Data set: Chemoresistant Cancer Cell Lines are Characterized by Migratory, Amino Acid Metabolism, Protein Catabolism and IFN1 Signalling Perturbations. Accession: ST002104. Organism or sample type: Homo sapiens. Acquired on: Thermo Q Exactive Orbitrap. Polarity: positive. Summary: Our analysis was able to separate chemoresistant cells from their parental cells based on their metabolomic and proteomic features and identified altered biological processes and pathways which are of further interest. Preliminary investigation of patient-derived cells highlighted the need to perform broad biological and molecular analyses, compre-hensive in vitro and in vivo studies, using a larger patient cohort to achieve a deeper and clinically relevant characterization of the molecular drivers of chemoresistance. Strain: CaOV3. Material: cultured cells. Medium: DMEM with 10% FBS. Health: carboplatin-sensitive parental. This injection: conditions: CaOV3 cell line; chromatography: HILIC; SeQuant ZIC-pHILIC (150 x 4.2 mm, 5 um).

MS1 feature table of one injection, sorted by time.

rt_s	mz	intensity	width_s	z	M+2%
612	132.131	3.1e6	16	-	-
612	154.084	1.9e6	15	-	-
612	213.054	1.3e6	8	-	-
612	489.190	1.2e6	12	-	-
613	85.028	1.4e6	5	-	-
613	321.170	1.1e6	6	-	-
613	362.192	9.7e5	5	-	-
614	322.167	3.8e6	9	-	-
614	132.137	3.7e6	14	-	-
614	687.214	2.6e6	11	-	-
614	475.135	2.5e6	13	-	-
614	131.340	2.1e6	17	-	-
614	86.106	1.2e6	16	-	-
615	132.072	1.9e6	13	-	-
615	430.186	1.5e6	7	-	-
615	276.068	1.3e6	10	-	-
615	86.089	1.1e6	14	-	-
615	237.048	4.3e6	13	-	-
615	221.035	4.2e6	17	-	-
615	343.190	4.1e6	24	-	-
615	453.153	2.2e6	16	-	-
615	456.151	1.4e6	14	-	-
616	263.196	6.8e6	13	1	-
616	586.299	3.8e6	10	-	-
616	135.110	1.1e6	11	-	-
617	458.203	3.1e6	8	-	-
617	454.153	2.2e6	14	-	-
617	460.200	1.6e6	11	-	-
617	212.085	1.4e6	24	-	-
617	810.603	1.2e6	49	-	-
618	203.081	4.0e6	18	-	-
618	588.299	2.0e6	10	-	-
618	504.328	1.2e6	24	-	-
618	92.058	1.1e6	34	-	-
619	455.154	1.3e6	14	-	-
619	280.124	1.2e6	8	-	-
619	283.126	1.2e6	14	-	-
620	87.094	1.1e6	12	-	-
621	92.110	1.7e6	18	-	-
621	358.197	1.3e6	22	-	-
622	131.337	3.2e6	17	-	-
622	376.031	1.8e6	12	-	-
622	294.100	1.3e6	8	-	-
622	130.159	1.3e6	18	-	-
622	320.134	1.1e6	12	-	-
622	761.587	1.1e6	11	-	-
622	334.073	1.0e6	9	-	-
623	132.124	6.2e6	16	-	-
623	192.065	4.1e6	14	-	-
623	231.074	3.5e6	12	-	-
623	786.597	1.7e6	6	-	-
623	133.087	1.4e6	5	-	-
623	146.987	1.3e6	7	-	-
624	184.061	1.1e6	5	-	-
624	323.851	9.8e5	14	-	-
625	374.033	3.2e6	12	-	-
625	259.104	2.4e6	5	-	-
625	193.155	1.7e6	7	-	-
625	136.076	1.4e6	9	-	-
625	328.842	1.1e6	8	-	-
625	198.088	1.1e6	9	-	-
625	130.966	9.3e5	9	-	-
625	411.780	1.6e6	25	-	-
625	325.849	1.2e6	8	-	-
625	202.119	1.2e6	13	-	-
625	283.819	1.1e6	9	-	-
626	132.061	6.2e6	8	-	-
626	115.087	4.7e6	15	-	-
627	186.113	2.6e6	9	-	-
627	415.776	1.6e6	11	-	-
627	146.081	1.4e6	12	-	-
627	383.144	1.3e6	19	-	-
628	392.149	3.2e6	14	-	-
628	86.099	1.4e6	13	-	-
628	128.071	1.3e6	8	-	-
628	599.400	1.1e6	18	-	-
629	220.191	9.5e5	14	-	-
630	224.128	1.5e6	19	-	-
630	455.350	1.2e6	29	-	-
630	112.087	1.1e6	14	-	-
631	147.076	2.9e6	11	-	-
631	131.048	2.0e6	14	-	-
631	194.118	1.4e6	29	-	-
632	262.148	5.5e6	24	-	-
632	130.064	3.0e6	12	-	-
632	193.058	2.3e6	10	-	-
632	395.215	1.6e6	6	-	-
633	281.074	5.3e6	11	-	-
633	539.159	1.3e6	8	-	-
633	85.052	1.2e6	10	-	-
634	194.085	2.3e6	14	-	-
634	248.149	4.7e6	15	-	-
634	797.244	3.4e6	9	1	-
634	106.087	1.5e6	16	-	-
634	104.071	1.5e6	14	-	-
634	116.071	1.4e6	16	-	-
634	197.054	1.4e6	8	-	-
635	130.042	4.0e6	10	-	-
635	410.117	1.5e6	10	-	-
635	306.166	1.0e6	10	-	-
636	141.066	2.4e6	11	-	-
636	702.495	2.0e6	14	-	-
636	160.097	1.9e6	12	-	-
637	211.069	4.6e6	10	-	-
637	301.150	2.9e6	18	-	-
638	139.098	1.5e6	7	-	-
638	295.129	1.2e6	14	-	-
639	189.087	4.7e6	12	-	-
639	131.339	3.4e6	22	-	-
639	320.182	1.8e6	12	-	-
639	178.086	1.5e6	19	-	-
639	513.209	1.1e6	12	-	-
640	584.438	3.1e6	24	-	-
641	697.538	1.3e6	19	-	-
642	132.874	2.6e6	10	-	-
643	118.103	4.4e6	5	-	-
643	146.987	1.5e6	5	-	-
643	118.119	3.5e6	8	-	-
643	454.153	3.5e6	10	-	-
643	174.124	3.4e6	19	-	-
643	118.068	2.4e6	5	-	-
643	456.151	1.8e6	8	-	-
644	119.084	3.8e6	18	-	-
644	118.051	2.8e6	22	-	-
644	297.087	2.6e6	14	-	-
644	132.070	1.9e6	7	-	-
644	299.085	1.8e6	11	-	-
644	87.094	1.6e6	20	-	-
645	132.872	3.5e6	18	-	-
645	388.018	1.7e6	13	-	-
645	389.204	1.3e6	5	-	-
646	221.035	4.7e6	19	-	-
646	223.033	2.4e6	18	-	-
647	237.048	3.1e6	10	-	-
647	263.196	2.9e6	18	-	-
647	475.135	2.3e6	11	-	-
647	115.076	2.2e6	16	-	-
647	311.965	1.6e6	11	-	-
647	309.967	1.6e6	23	-	-
647	455.154	1.5e6	12	-	-
647	586.299	1.4e6	9	-	-
648	132.127	3.5e6	14	-	-
648	131.336	3.5e6	9	-	-
648	453.153	2.5e6	11	-	-
648	358.270	2.3e6	38	-	-
649	386.020	1.8e6	14	-	-
649	174.131	1.2e6	23	-	-
650	118.054	2.7e6	14	-	-
650	476.136	1.7e6	6	-	-
651	118.075	3.2e6	10	-	-
651	92.110	1.0e6	9	-	-
652	118.121	2.6e6	10	-	-
652	86.104	1.4e6	18	-	-
653	118.100	4.0e6	9	-	-
653	133.118	1.5e6	13	-	-
653	306.166	1.2e6	13	-	-
653	132.076	3.9e6	9	-	-
653	174.014	3.5e6	15	-	-
653	132.131	2.7e6	14	-	-
653	193.058	1.5e6	12	-	-
654	702.496	1.9e6	15	-	-
655	389.132	6.9e6	14	1	-
655	86.099	2.3e6	9	-	-
655	453.845	2.2e6	24	-	-
655	454.080	2.1e6	5	-	-
655	257.074	1.8e6	12	-	-
655	504.326	1.0e6	5	-	-
656	325.038	1.7e6	8	-	-
657	211.069	4.4e6	9	-	-
657	132.145	3.9e6	5	-	-
657	154.084	1.6e6	13	-	-
657	170.042	1.6e6	9	-	-
658	144.102	1.5e6	11	-	-
658	176.066	1.3e6	10	-	-
658	172.061	1.3e6	8	-	-
658	385.101	1.2e6	8	-	-
658	239.106	9.3e5	8	-	-
659	223.108	3.2e6	13	-	-
659	320.182	3.0e6	10	-	-
659	192.025	1.2e6	6	-	-
659	179.090	9.9e5	10	-	-
659	139.098	9.4e5	8	-	-
660	368.153	2.7e6	15	-	-
660	951.152	2.5e6	4	-	-
660	169.058	1.5e6	8	-	-
660	278.171	1.4e6	8	-	-
661	105.954	4.8e6	65	-	-
661	951.042	3.2e6	10	-	-
661	180.116	2.2e6	12	-	-
661	167.090	1.3e6	16	-	-
661	209.092	1.0e6	5	-	-
661	281.820	1.0e6	11	-	-
662	445.165	1.6e6	9	-	-
662	349.265	1.4e6	26	-	-
662	112.051	1.3e6	11	-	-
662	160.006	1.2e6	7	-	-
662	236.059	1.1e6	10	-	-
662	162.076	1.0e6	10	-	-
662	129.066	3.9e6	8	-	-
662	343.190	3.7e6	12	-	-
